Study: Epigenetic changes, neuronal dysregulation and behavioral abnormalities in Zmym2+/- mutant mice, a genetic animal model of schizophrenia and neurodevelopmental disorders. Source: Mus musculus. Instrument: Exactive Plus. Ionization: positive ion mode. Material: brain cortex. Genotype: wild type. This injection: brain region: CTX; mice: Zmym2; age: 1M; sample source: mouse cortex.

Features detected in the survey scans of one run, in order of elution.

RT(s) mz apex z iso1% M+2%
597 801.652 1.3e5 - - -
597 861.748 8.1e4 1 44 -
598 668.655 3.3e5 1 50 12
598 832.172 1.0e5 - - -
598 858.685 7.6e4 - - -
598 444.405 8.1e4 - - -
598 662.608 8.1e4 - - -
598 762.629 9.0e4 - - -
598 856.679 3.7e5 1 63 -
598 796.693 3.3e5 - - -
598 850.649 2.9e5 - - -
598 870.750 1.6e5 - - -
599 931.604 1.5e5 - - -
599 834.613 1.0e5 - - -
599 637.633 2.2e5 - - -
599 618.619 1.4e5 1 37 -
599 648.593 1.1e5 - - -
599 936.616 9.5e4 1 61 -
599 840.721 7.5e4 - - -
599 938.285 7.5e4 1 64 -
599 430.389 7.3e4 - - -
599 914.633 8.7e4 - - -
599 840.646 9.6e4 - - -
599 848.271 7.5e4 1 74 -
600 636.629 4.7e5 - - -
600 930.601 2.6e5 - - -
600 839.717 2.5e5 - - -
600 666.639 1.1e5 1 44 -
600 591.496 7.4e4 - - -
600 895.659 7.0e4 - - -
600 612.593 7.0e4 - - -
600 860.695 7.2e5 1 52 17
600 658.610 2.3e5 1 50 -
600 669.441 1.6e5 1 45 -
600 821.645 1.9e5 1 78 25
600 603.533 1.1e5 1 42 -
600 685.413 8.9e4 1 52 -
601 842.708 7.1e5 1 53 12
601 824.697 2.1e5 1 55 21
601 583.566 2.0e5 1 40 -
601 614.608 1.4e5 1 52 -
601 565.555 8.1e4 1 46 -
602 607.566 4.8e5 1 45 9
602 605.549 3.1e5 1 37 -
602 806.604 1.6e5 1 57 -
602 826.669 7.1e4 - - -
602 568.567 7.0e4 - - -
602 394.329 8.3e4 - - -
603 837.643 1.6e5 1 53 23
603 663.533 9.3e4 1 44 -
604 656.619 5.3e5 1 45 -
604 697.575 9.4e4 1 33 -
604 880.680 1.2e5 1 55 -
605 367.321 1.7e5 - - -
605 427.328 1.3e5 2 62 -
606 803.637 1.3e5 1 32 -
606 841.717 1.3e5 - - -
606 496.509 7.3e4 - - -
606 638.609 3.0e5 1 38 -
606 629.549 8.0e5 1 50 -
606 624.593 3.0e5 1 42 -
606 868.606 1.0e5 1 55 -
607 802.633 2.7e5 - - -
607 441.817 1.4e5 2 55 -
607 268.300 1.2e5 - - -
607 389.305 9.1e4 - - -
607 866.662 5.7e5 1 53 -
607 679.564 4.3e5 1 54 -
607 339.290 3.7e5 1 23 -
607 674.609 2.5e5 1 50 -
607 688.624 1.9e5 1 37 -
607 863.659 1.1e5 - - -
607 884.571 7.8e4 - - -
607 951.641 9.0e4 - - -
607 631.564 3.6e5 1 47 -
608 864.657 7.2e4 - - -
608 609.583 1.9e5 1 43 -
608 640.624 1.4e5 1 41 -
608 772.622 1.0e5 1 57 -
608 681.578 1.3e5 1 35 -
608 848.696 6.5e5 1 51 13
608 810.639 1.1e5 1 57 -
609 826.714 2.9e5 1 54 13
609 894.675 9.8e4 - - -
610 668.619 5.9e5 1 51 14
610 872.638 2.8e5 - - -
610 828.648 1.0e5 1 62 -
610 584.562 7.3e4 - - -
610 682.635 2.7e5 1 47 -
610 892.679 1.9e5 1 60 -
610 615.576 7.6e4 - - -
610 873.642 1.4e5 - - -
611 664.625 1.1e5 1 47 -
611 606.515 7.3e4 - - -
611 600.557 2.6e5 1 40 -
611 655.564 3.5e5 1 45 -
611 632.635 2.8e5 1 42 15
611 832.680 1.1e5 1 55 -
611 918.695 8.2e4 1 63 -
611 857.728 1.6e5 - - -
